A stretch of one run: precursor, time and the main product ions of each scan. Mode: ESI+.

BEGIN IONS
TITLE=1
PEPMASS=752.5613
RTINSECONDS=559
115.0720 11
117.0882 38
157.1188 34
175.1284 76
176.1327 20
184.0689 100
186.1193 14
233.1710 61
244.1628 10
251.1872 12
291.2113 30
309.2258 10
349.2535 23
361.2692 10
389.2558 10
407.2974 21
425.3134 10
447.2939 21
483.3542 10
500.3715 14
505.3332 16
523.3765 12
563.3713 11
621.4220 13
679.4520 18
697.4792 18
737.5007 11
749.5120 10
END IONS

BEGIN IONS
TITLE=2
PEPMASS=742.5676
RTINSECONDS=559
89.0561 7
115.0748 15
117.0873 14
159.1373 8
177.1117 8
184.0693 98
193.0777 8
233.1693 9
233.2257 10
243.2081 16
260.2378 14
261.2344 14
266.2516 7
271.2640 7
273.2216 10
291.2027 9
300.2822 9
311.2924 100
312.3004 19
378.3431 11
379.3574 7
505.3214 10
560.5092 12
601.5122 12
602.5327 8
605.5555 12
739.2972 7
742.5632 11
END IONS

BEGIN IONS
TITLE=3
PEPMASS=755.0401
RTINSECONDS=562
115.0712 13
117.0862 37
157.1182 12
159.1353 8
175.1303 47
184.0710 100
186.1193 27
206.1389 10
215.1417 11
215.1614 8
233.1714 57
262.1952 12
273.1848 9
291.2165 28
302.2044 8
349.2558 11
389.2498 16
407.2995 17
447.2901 11
465.3391 8
505.3323 18
523.3807 8
563.3762 13
621.4122 15
679.4644 13
680.4572 8
697.4794 13
755.0342 10
END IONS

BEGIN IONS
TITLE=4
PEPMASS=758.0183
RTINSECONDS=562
117.0880 5
157.0984 3
175.1298 4
177.1161 2
184.0699 100
185.0748 6
186.1210 7
215.1418 7
233.1694 5
244.1688 2
273.1833 5
291.2156 5
389.2488 5
447.2919 6
448.2920 3
505.3337 5
560.5016 4
561.3593 2
563.3805 4
573.4901 2
621.4153 4
679.4615 4
680.4607 3
697.4758 5
755.0350 3
755.5457 6
756.0412 3
758.0179 23
END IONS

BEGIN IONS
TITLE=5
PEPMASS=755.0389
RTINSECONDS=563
115.0726 17
117.0864 63
157.1171 25
159.1351 13
175.1300 73
184.0701 100
186.1208 33
215.1404 19
233.1718 60
234.1736 10
244.1616 20
273.1846 17
291.2141 36
349.2565 10
389.2482 23
407.2960 11
425.3086 12
447.2953 15
465.3454 10
483.3559 12
505.3335 21
563.3729 17
621.4171 16
679.4586 16
697.4752 16
737.4991 11
753.0688 10
755.0398 18
END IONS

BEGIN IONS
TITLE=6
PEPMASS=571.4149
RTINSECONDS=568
121.0737 3
147.1115 2
149.0518 2
159.1131 3
165.1230 2
183.1285 3
193.1591 2
199.1606 2
212.1982 3
239.0507 4
243.0899 2
261.1217 3
287.1147 3
309.2708 2
310.2826 3
312.2379 3
325.2171 2
333.1705 2
337.0975 4
354.2560 2
355.2379 2
411.3028 2
467.4168 3
483.3684 2
519.4342 4
555.4408 3
569.4302 12
571.4147 100
END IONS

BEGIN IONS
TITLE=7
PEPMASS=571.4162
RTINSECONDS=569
123.1096 4
125.0865 4
135.0980 4
149.0926 4
150.0959 4
165.0869 4
177.1109 6
195.1326 5
214.9794 4
217.1012 4
235.1347 4
239.1852 5
254.1408 4
291.1484 4
293.1749 4
309.0985 5
337.1056 5
355.1815 6
379.1946 4
398.2876 4
413.3735 5
427.2979 4
427.3594 5
427.3857 5
441.3163 5
538.4387 4
569.4407 12
571.4160 100
END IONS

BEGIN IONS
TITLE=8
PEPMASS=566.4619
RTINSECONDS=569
105.0680 7
109.0925 7
121.0995 7
132.0893 7
133.0979 8
135.0402 9
139.0640 7
147.0818 7
155.1057 7
161.0172 7
179.0721 6
181.0504 9
183.0969 7
225.0922 6
282.2699 7
291.1963 7
293.2168 7
310.3145 6
311.2913 100
312.2935 22
314.2056 6
317.2068 9
340.2008 6
405.3626 8
499.3702 6
563.3910 12
564.3558 20
564.4011 12
END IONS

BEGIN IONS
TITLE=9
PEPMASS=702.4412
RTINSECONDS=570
177.0129 3
183.0575 2
223.0209 12
224.0252 2
234.9831 3
248.9998 17
251.0124 4
267.0109 8
276.9953 4
295.0058 100
296.0089 15
297.0108 6
298.0093 2
313.0169 77
314.0154 8
315.0288 3
323.0737 2
331.0256 4
339.2827 6
349.0519 2
351.0668 4
369.0786 37
370.0797 6
425.1432 12
426.1456 3
481.2011 3
482.2140 2
651.3324 2
END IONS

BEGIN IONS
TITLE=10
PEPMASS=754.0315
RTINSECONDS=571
101.0933 5
115.0719 28
117.0869 10
173.1121 6
175.1299 21
184.0692 100
185.1080 9
186.1178 7
215.1612 8
231.1574 5
233.1721 13
291.1761 5
291.2220 10
307.2085 6
331.7339 5
337.1040 6
361.2733 9
369.2136 5
443.2684 5
445.2824 10
505.3453 6
573.4814 8
697.4756 20
698.4758 11
751.4298 7
751.4988 5
751.5402 5
752.4222 7
END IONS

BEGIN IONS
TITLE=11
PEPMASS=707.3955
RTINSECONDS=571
114.0574 1
184.0688 3
223.0202 1
224.0231 1
295.0074 2
296.0073 2
313.0130 1
315.0222 1
325.1998 1
365.1364 3
369.0746 1
370.0782 1
505.2684 2
521.1957 3
533.2750 2
577.2586 5
578.2565 1
579.2599 1
595.2711 4
596.2695 1
633.3203 1
651.3337 14
652.3392 4
653.3492 1
703.9034 1
705.3752 2
705.4852 1
707.3959 100
END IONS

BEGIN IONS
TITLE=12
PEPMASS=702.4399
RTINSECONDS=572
161.0219 2
184.0700 3
223.0210 21
234.9854 2
249.0020 19
250.0071 3
251.0152 6
267.0107 16
268.0121 3
276.9937 10
283.0030 2
295.0063 100
296.0106 8
297.0121 3
310.9962 5
311.2916 3
313.0168 73
314.0187 10
315.0229 3
323.0734 3
341.0862 2
351.0679 4
369.0808 23
370.0822 4
425.1390 11
426.1454 3
481.2057 5
651.3416 2
END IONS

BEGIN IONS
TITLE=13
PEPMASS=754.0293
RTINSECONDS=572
115.0710 17
133.0826 5
146.9801 12
159.1373 5
175.1305 11
184.0700 100
185.1123 5
186.1171 8
214.1339 5
233.1722 8
243.1521 6
273.1979 6
289.2034 5
337.1026 5
338.1075 6
379.2453 5
443.2602 5
443.2896 5
496.3400 5
551.4990 7
573.4837 13
619.4036 6
697.4751 59
698.4825 15
751.4388 16
751.5427 7
752.4269 12
752.5096 9
END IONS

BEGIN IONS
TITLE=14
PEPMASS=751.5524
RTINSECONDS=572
115.0695 100
117.0872 51
118.0922 24
157.1214 25
175.1300 52
184.0658 35
233.1738 40
243.1581 25
251.1719 30
271.1861 32
289.1923 25
309.2742 38
325.1932 30
330.2232 31
337.1084 31
361.2825 26
383.2789 25
391.3125 27
405.2969 26
407.2990 25
503.3144 27
527.2733 27
561.3585 33
562.3627 32
577.5251 31
747.4769 30
748.4548 34
749.4887 63
END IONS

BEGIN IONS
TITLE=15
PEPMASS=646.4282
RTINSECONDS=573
109.0976 5
191.0706 6
216.1356 5
244.1196 4
265.0666 16
280.1526 10
298.1632 8
299.0695 4
299.1696 7
317.1695 8
321.1327 5
349.2752 6
359.2574 6
391.2457 4
401.3159 5
474.2806 7
475.2910 4
526.3862 6
534.2927 7
584.3908 8
586.4131 21
587.4155 11
643.4604 12
643.5256 58
644.4080 16
644.4782 5
644.5302 32
646.4296 100
END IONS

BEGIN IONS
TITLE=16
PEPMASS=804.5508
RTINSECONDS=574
86.0917 2
124.9961 2
146.9767 15
164.9853 3
184.0707 100
185.0756 4
197.1191 2
283.2610 7
284.2692 2
309.2777 2
367.3121 2
389.2773 2
449.3135 2
496.3399 2
524.3190 2
599.4953 2
603.5352 3
621.4813 3
622.4879 3
625.5170 12
745.4778 7
746.4854 3
749.5129 8
800.5891 3
801.5400 2
802.5449 3
802.5958 2
804.5449 7
END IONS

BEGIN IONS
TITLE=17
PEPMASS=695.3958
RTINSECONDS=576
125.1274 2
133.0805 2
184.0727 2
229.0284 3
293.1367 3
302.0209 2
345.1248 4
387.2671 2
389.1320 2
419.2060 2
445.1811 2
519.2407 2
521.2732 6
522.2701 2
565.2493 2
593.3322 14
594.3335 4
597.3314 2
621.3214 8
622.3282 5
637.3049 2
639.3403 3
640.3442 3
693.3846 11
693.4494 5
693.4969 3
693.5531 2
695.3976 100
END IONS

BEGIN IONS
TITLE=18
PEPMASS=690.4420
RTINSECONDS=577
183.0243 15
207.0236 10
209.0065 16
211.0230 81
225.0364 16
227.0121 11
229.0325 61
255.0084 29
256.0151 12
267.0837 28
269.0287 12
280.9858 14
283.0039 33
297.0240 100
298.0210 22
298.9989 18
301.0169 94
302.0211 18
309.2707 12
315.0320 97
316.0340 15
323.1458 14
339.0661 11
357.0773 39
413.1413 17
687.4665 10
688.4993 12
690.4441 14
END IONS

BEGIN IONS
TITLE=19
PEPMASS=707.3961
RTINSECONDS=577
225.0367 5
269.0282 2
295.0070 2
296.0079 2
297.0219 22
298.0254 5
299.0264 1
313.0179 2
315.0320 23
316.0372 3
333.0387 1
365.1333 3
371.0941 4
427.1567 3
505.2769 2
521.2007 1
577.2594 6
578.2653 2
579.2726 4
595.2684 2
605.3322 1
607.3454 1
633.3268 2
651.3334 12
652.3417 4
653.3451 8
654.3568 1
707.3968 100
END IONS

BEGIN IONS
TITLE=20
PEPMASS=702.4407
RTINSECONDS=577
221.0062 4
223.0203 26
225.0359 13
249.0013 31
251.0173 9
267.0102 39
268.0137 4
269.0274 7
276.9951 8
295.0073 100
296.0115 12
297.0221 81
298.0223 9
313.0167 94
314.0211 10
315.0321 87
316.0323 7
323.0745 12
324.0803 4
351.0684 8
353.0833 5
369.0797 30
370.0886 4
371.0957 20
379.1372 9
425.1439 13
427.1568 11
483.2195 7
END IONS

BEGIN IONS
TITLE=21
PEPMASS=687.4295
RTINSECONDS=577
179.0299 8
193.0094 5
211.0202 8
221.0043 6
223.0196 14
225.0366 17
227.0168 7
229.0306 16
248.9989 15
251.0159 15
267.0098 5
267.0819 9
269.0234 9
283.0063 18
295.0057 28
296.0059 6
297.0227 100
298.0278 17
301.0164 19
313.0182 16
315.0329 81
316.0412 6
323.0779 5
323.1459 8
369.0767 6
371.0972 10
427.1654 6
685.5021 13
END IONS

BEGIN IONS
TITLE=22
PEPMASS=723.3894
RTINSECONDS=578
101.0919 2
115.0717 2
149.0571 2
175.1313 2
177.1143 2
184.0696 3
195.1531 2
199.1616 2
283.2617 3
284.2606 2
311.0096 2
325.1987 1
331.2248 2
347.0750 2
361.2063 2
365.2025 2
379.3386 2
496.3293 2
611.2744 5
612.2609 2
665.3530 5
667.3293 14
668.3454 2
669.3375 4
720.3944 2
720.4764 2
721.4131 21
723.3904 100
END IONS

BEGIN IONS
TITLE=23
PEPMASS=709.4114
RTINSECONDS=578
225.0375 1
297.0201 2
298.0251 1
315.0313 1
316.0340 1
317.0344 1
365.1350 1
475.1933 1
505.2771 1
521.1992 1
523.2150 1
551.2759 1
577.2610 3
578.2657 1
579.2738 4
580.2837 1
595.2721 1
597.2843 1
607.3438 1
633.3264 1
634.3260 1
635.3419 1
651.3319 8
652.3356 3
653.3501 9
654.3531 3
707.3965 52
709.4111 100
END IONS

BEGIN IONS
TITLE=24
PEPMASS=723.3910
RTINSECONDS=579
184.0691 1
233.1736 1
239.0849 1
283.2639 1
284.2670 1
323.1445 1
324.1544 1
361.2100 1
423.1932 2
424.2022 1
425.2026 1
498.2723 1
499.2761 1
521.2672 1
555.2031 1
593.2585 1
611.2686 5
612.2712 1
613.2697 1
667.3273 15
668.3318 4
669.3385 1
720.4005 1
721.4170 7
721.5213 1
723.3920 100
END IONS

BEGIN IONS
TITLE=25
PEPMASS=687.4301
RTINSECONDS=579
179.0310 8
183.0289 4
211.0213 12
221.0045 4
223.0211 18
225.0370 23
249.0005 13
251.0180 12
255.0123 9
267.0131 11
267.0810 6
269.0263 11
279.0135 10
283.0034 8
295.0053 24
297.0203 99
298.0243 11
301.0194 18
313.0154 15
315.0315 100
316.0351 14
323.0707 4
333.0397 4
351.0726 5
357.0782 7
371.0923 20
413.1395 6
427.1586 6
END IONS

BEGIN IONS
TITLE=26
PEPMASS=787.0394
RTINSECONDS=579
117.0851 18
157.0989 9
157.1187 9
175.1291 20
184.0708 100
186.1200 29
215.1417 24
233.1739 28
244.1648 14
273.1847 18
291.2133 15
302.2064 9
337.1026 7
389.2517 22
447.2899 14
505.3347 18
563.3789 19
564.3812 10
621.4185 16
677.4541 7
679.4579 17
737.4976 12
783.5757 17
784.0571 17
784.5721 18
785.0559 7
785.5243 15
787.0388 81
END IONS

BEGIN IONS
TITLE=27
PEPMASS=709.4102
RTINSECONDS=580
297.0193 2
298.0254 1
315.0340 2
316.0331 1
317.0382 1
337.1026 4
365.1353 3
366.1367 1
503.1847 1
505.2757 1
521.1990 1
577.2595 3
578.2606 1
579.2742 4
580.2709 2
595.2641 1
597.2855 1
605.3281 1
607.3395 2
633.3289 2
635.3473 1
651.3348 7
652.3396 2
653.3517 8
654.3559 2
655.3563 1
707.3943 63
709.4099 100
END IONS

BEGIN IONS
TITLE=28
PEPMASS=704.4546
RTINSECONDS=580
221.0025 4
223.0207 8
225.0353 10
248.9995 15
251.0200 6
267.0101 21
269.0269 7
295.0058 31
296.0081 7
297.0211 100
298.0248 13
305.0605 4
313.0163 29
314.0204 4
315.0321 83
316.0352 10
323.0746 11
351.0690 5
365.1308 6
369.0805 12
371.0944 19
372.0970 7
379.1400 6
425.1424 7
427.1583 14
435.1978 4
483.2220 6
651.3360 9
END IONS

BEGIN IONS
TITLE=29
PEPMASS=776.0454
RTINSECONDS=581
99.0750 20
115.0690 30
117.0872 36
175.1298 76
184.0698 100
185.0703 33
233.1690 61
251.1792 31
291.2088 28
309.2776 37
337.1048 26
371.3145 24
380.1775 18
423.1301 33
505.3262 21
535.2557 39
536.2517 31
553.2529 20
609.3283 33
610.3261 25
621.4127 27
679.4864 19
683.4230 18
772.6156 51
773.5237 33
773.5751 34
773.6194 44
774.5436 23
END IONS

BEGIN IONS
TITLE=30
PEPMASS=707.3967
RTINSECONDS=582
165.0857 5
184.0693 7
223.0215 3
225.0378 6
267.0090 4
269.0289 6
295.0088 4
297.0217 41
298.0225 3
299.0319 3
311.2974 3
315.0319 33
316.0336 12
337.0999 34
338.1061 4
365.1259 7
365.1427 6
371.0956 17
393.2984 3
427.1578 4
577.2629 4
579.2728 3
633.3164 5
651.3422 11
652.3267 4
653.3457 10
654.3453 4
707.3965 100
END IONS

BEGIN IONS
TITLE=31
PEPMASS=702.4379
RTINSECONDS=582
184.0683 16
185.1169 9
221.0031 16
223.0219 11
225.0396 18
249.0031 34
251.0164 12
267.0102 36
269.0264 8
295.0070 39
296.0067 14
297.0207 96
298.0261 20
313.0141 43
314.0187 13
315.0323 100
316.0352 12
323.0739 24
333.0450 8
365.1344 10
369.0818 14
371.0928 37
372.0980 10
393.2933 17
394.3065 8
427.1612 12
481.1973 8
483.2202 11
END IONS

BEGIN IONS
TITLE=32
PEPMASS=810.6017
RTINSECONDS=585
117.0881 31
175.1302 23
184.0701 100
186.1210 13
200.1312 8
215.1376 12
233.1707 26
283.2620 24
291.2153 19
309.2758 17
337.0978 8
343.1016 14
349.2530 13
365.1365 9
367.2689 11
399.1659 8
447.2889 7
455.2201 10
495.3049 32
496.3081 18
585.3646 19
625.5088 8
749.5195 9
806.5740 13
807.5858 22
808.5781 71
808.6735 31
810.5972 41
END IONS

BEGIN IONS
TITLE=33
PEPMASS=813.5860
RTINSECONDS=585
115.0705 21
117.0872 31
157.1180 24
175.1303 70
184.0708 100
215.1447 26
233.1745 61
273.1805 27
287.0363 68
291.2169 27
292.2192 22
309.2823 34
399.1663 29
407.2981 43
413.2705 19
447.2765 26
455.2236 52
456.2262 22
495.3079 19
496.3171 31
505.3327 20
537.1873 18
585.3601 54
809.5701 31
809.6752 19
810.5977 54
811.5499 88
811.5987 62
END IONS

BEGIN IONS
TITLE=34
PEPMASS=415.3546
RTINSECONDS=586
107.0794 13
109.0989 13
119.0838 16
121.0943 11
133.1007 20
135.1107 9
145.0991 14
147.1101 21
149.0933 19
157.0981 22
159.1063 11
175.1119 21
187.1485 12
189.1297 10
189.1595 14
201.1578 15
215.1832 14
221.2254 11
229.1486 13
257.1852 13
261.2522 10
289.2192 9
295.2434 13
299.2750 10
379.3345 22
397.3490 22
398.3392 26
415.3519 100
END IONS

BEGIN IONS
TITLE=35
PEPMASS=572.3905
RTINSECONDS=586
123.0728 5
125.0554 5
130.0657 4
165.0861 8
175.1093 11
202.1209 11
204.1139 8
211.1402 5
220.1285 11
248.1236 23
249.1261 7
259.1565 4
260.1591 5
261.1058 6
266.1354 15
288.1190 6
309.2828 9
317.1719 5
354.2723 5
401.2585 8
460.2113 6
460.2614 20
462.2798 4
512.3712 21
512.4158 6
513.3744 12
570.3674 5
572.3890 100
END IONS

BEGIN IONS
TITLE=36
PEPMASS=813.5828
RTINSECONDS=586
99.0778 24
115.0704 36
117.0864 52
157.1184 40
159.1346 25
175.1304 97
184.0691 88
186.1227 43
215.1436 32
233.1710 100
235.1618 25
251.1790 24
273.1827 30
287.0372 43
291.2146 60
309.2765 29
331.2261 29
343.1005 30
367.2686 26
399.1647 40
447.2883 31
455.2263 23
505.3484 34
585.3618 87
621.4160 40
679.4633 35
810.5958 55
811.5771 47
END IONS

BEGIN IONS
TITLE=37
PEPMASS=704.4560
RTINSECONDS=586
184.0700 11
225.0351 27
231.1403 4
267.0116 6
297.0210 98
298.0291 7
298.2722 5
309.2785 10
311.2892 9
313.2715 5
315.0327 100
315.2068 5
316.0383 13
321.2379 5
333.0458 8
337.1031 15
339.2842 8
340.2913 4
353.0903 11
365.1337 29
369.0812 6
371.0976 17
379.1285 5
427.1542 15
562.3447 5
667.4807 6
701.4829 11
702.4727 5
END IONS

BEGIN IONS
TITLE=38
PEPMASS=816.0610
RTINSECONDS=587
117.0867 21
157.1188 19
175.1299 29
184.0709 17
186.1209 23
215.1426 23
233.1716 29
244.1657 13
273.1846 16
302.7061 9
309.2728 11
360.2477 10
389.2486 16
399.1645 9
447.2869 23
448.2944 10
505.3347 21
506.3404 12
563.3751 20
621.4213 13
679.4613 21
737.5046 20
795.5365 10
812.6127 14
813.0881 11
813.5889 67
814.0940 16
816.0645 100
END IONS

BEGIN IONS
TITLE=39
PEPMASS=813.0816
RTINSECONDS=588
99.0773 15
115.0716 17
117.0880 72
157.1185 32
175.1291 89
184.0690 21
186.1216 58
215.1417 41
233.1729 100
244.1643 43
262.1921 18
270.7060 17
273.1866 27
291.2133 49
349.2582 22
389.2544 21
407.2971 24
447.2938 29
465.3400 17
505.3332 27
563.3735 31
621.4138 23
679.4610 28
737.5033 16
795.5519 16
810.6051 31
811.0999 31
813.0804 56
END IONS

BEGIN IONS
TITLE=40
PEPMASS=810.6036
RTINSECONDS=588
117.0868 38
157.1183 26
159.1349 20
175.1297 86
184.0710 59
186.1208 63
215.1430 37
233.1730 100
244.1627 35
270.7041 19
273.1862 47
283.2618 42
291.2157 55
302.2069 27
349.2579 37
367.2672 20
389.2527 23
407.3066 21
425.3093 19
447.2944 25
505.3393 19
563.3758 24
621.4192 22
737.5005 20
807.5720 18
808.5798 55
808.6840 57
810.5970 68
END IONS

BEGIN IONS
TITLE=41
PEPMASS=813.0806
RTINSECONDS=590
99.0764 19
115.0717 19
117.0875 60
157.1190 35
175.1301 92
184.0689 21
186.1208 74
204.1499 20
215.1443 56
233.1724 100
244.1641 49
262.1929 29
273.1852 35
291.2147 41
302.2066 30
331.2186 20
349.2551 26
389.2503 30
407.2950 18
447.2886 37
505.3348 28
563.3744 24
621.4143 25
679.4595 26
737.5008 16
810.5972 40
811.1008 20
813.0812 73
END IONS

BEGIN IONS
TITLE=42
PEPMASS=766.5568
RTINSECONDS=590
99.0819 10
117.0851 10
159.1333 9
173.1199 11
175.1267 17
184.0699 26
185.0745 12
233.1741 19
283.2614 100
284.2611 21
309.2402 14
309.2794 18
310.2789 21
314.2291 10
325.1953 14
337.0971 10
337.2393 10
417.2425 11
435.1424 10
565.4421 12
679.4526 13
762.5749 24
763.4584 12
763.5209 17
764.4687 19
764.5133 15
764.6564 68
766.5464 23
END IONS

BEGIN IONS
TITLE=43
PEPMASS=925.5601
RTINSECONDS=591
99.0387 8
123.1076 7
239.1505 8
283.2557 10
309.2775 18
310.2772 13
348.1853 9
348.6817 7
383.7460 7
475.3452 7
547.3160 10
556.3973 10
651.2645 13
756.5396 8
921.5400 7
921.5875 7
921.8281 8
922.0111 100
922.6642 10
922.7177 15
922.7730 30
923.0196 36
923.0768 27
923.5208 8
923.5879 40
923.7480 21
924.0112 9
925.5609 52
END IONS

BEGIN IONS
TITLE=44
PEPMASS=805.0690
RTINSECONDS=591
101.0921 20
115.0724 50
117.0880 26
157.1188 52
175.1302 100
176.1348 16
184.0695 83
233.1721 39
283.2577 34
291.2193 20
309.2764 42
363.2861 18
367.2633 20
387.2332 15
389.2434 22
407.2934 17
425.3181 19
483.3622 21
498.3626 14
561.3657 15
563.3702 15
599.4301 14
801.4719 22
801.5510 14
802.5546 17
802.6011 15
803.4445 16
803.5607 20
END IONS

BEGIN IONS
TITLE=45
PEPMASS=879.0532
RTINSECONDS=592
117.0882 22
133.0788 34
165.0869 25
166.0821 14
177.1075 33
188.0942 17
210.1136 24
254.1395 13
265.1663 14
283.2616 27
284.2639 16
306.1607 13
307.2621 13
309.2745 100
411.0054 17
511.3788 41
513.3843 17
536.3898 14
555.4045 39
555.5171 13
556.4158 14
809.5656 16
868.5632 14
870.5511 14
876.5756 62
877.0791 83
877.4522 90
879.0632 53
END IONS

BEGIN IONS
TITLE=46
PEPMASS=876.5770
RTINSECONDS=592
89.0637 10
133.0804 15
165.0871 17
177.1100 11
187.0585 10
189.0681 13
243.1166 11
243.1414 13
277.2148 10
283.2629 37
295.6841 8
309.2770 100
310.2759 12
506.8498 8
511.3727 15
555.3960 11
556.4073 12
565.4067 11
597.2051 13
783.4155 11
808.6033 10
868.0955 10
870.5406 10
873.5988 10
873.6656 21
874.5464 12
874.6428 13
876.5872 43
END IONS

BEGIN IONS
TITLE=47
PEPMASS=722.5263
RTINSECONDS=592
117.0878 16
133.0834 8
142.9352 9
175.1266 17
221.1415 9
233.1727 26
251.1833 11
283.2610 100
284.2635 26
309.2794 9
325.2043 8
389.2441 15
407.3142 12
409.2525 8
409.2778 8
447.2912 14
485.3445 11
486.8550 9
525.3538 15
563.3736 17
585.5236 8
621.4139 21
680.4607 9
718.5093 8
719.4656 9
719.5266 24
720.5200 12
720.6411 21
END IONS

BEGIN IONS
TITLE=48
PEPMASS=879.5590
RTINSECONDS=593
133.0868 12
165.0867 22
177.1094 26
210.1208 10
221.1374 14
232.1336 13
243.1512 11
276.1520 18
283.2577 22
309.2740 98
310.2782 17
316.1991 9
386.8981 12
512.3856 9
555.4030 23
556.3974 13
607.2476 10
654.2950 11
808.5124 10
868.0726 9
876.5753 36
876.6276 11
877.0770 42
877.4547 100
877.5744 29
877.6476 12
877.6779 13
879.5649 57
END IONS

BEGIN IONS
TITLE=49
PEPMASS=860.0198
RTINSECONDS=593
117.0939 13
133.0801 14
157.1187 17
165.0898 13
175.1292 15
177.1119 11
254.1459 13
273.1081 8
293.1352 11
309.2745 65
310.2805 13
350.2675 7
386.2650 9
554.3704 11
555.4056 21
569.2119 8
667.3387 12
668.3131 7
795.5658 8
815.5654 14
816.0756 7
849.0325 9
857.0504 29
857.5493 52
857.6597 39
857.7744 9
858.0317 23
860.0206 100
END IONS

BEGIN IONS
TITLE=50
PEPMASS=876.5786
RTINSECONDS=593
133.0801 23
165.0880 27
177.1111 24
221.1368 15
230.1402 13
253.1293 12
283.2604 35
284.0101 12
309.2744 100
310.2782 33
327.2090 14
337.1618 18
353.2143 15
465.0720 12
485.0865 15
496.3291 12
526.2772 13
534.3705 16
539.1247 15
555.3971 27
556.4047 26
595.2021 20
783.4145 20
808.5731 14
872.6666 13
872.7001 19
873.6707 26
874.6585 20
END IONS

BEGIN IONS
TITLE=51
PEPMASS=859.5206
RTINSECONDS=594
117.0872 13
133.0818 11
165.0915 9
166.0927 5
176.0941 5
177.1072 6
188.0981 5
206.1386 4
240.1529 4
265.1669 9
283.2599 7
309.2783 38
310.2770 5
335.2927 5
427.2990 5
512.3788 5
555.3962 5
556.4069 4
634.3407 4
667.3326 11
668.3214 6
849.0302 7
856.6237 9
857.0411 34
857.4814 5
857.5496 40
857.6705 21
859.5191 100
END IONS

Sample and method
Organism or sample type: Homo sapiens
Acquired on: maXis
Study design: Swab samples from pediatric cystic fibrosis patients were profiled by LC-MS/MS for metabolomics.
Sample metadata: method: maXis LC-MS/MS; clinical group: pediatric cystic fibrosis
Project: Pediatric CF samples
Tags: Cystic fibrosis, pediatric
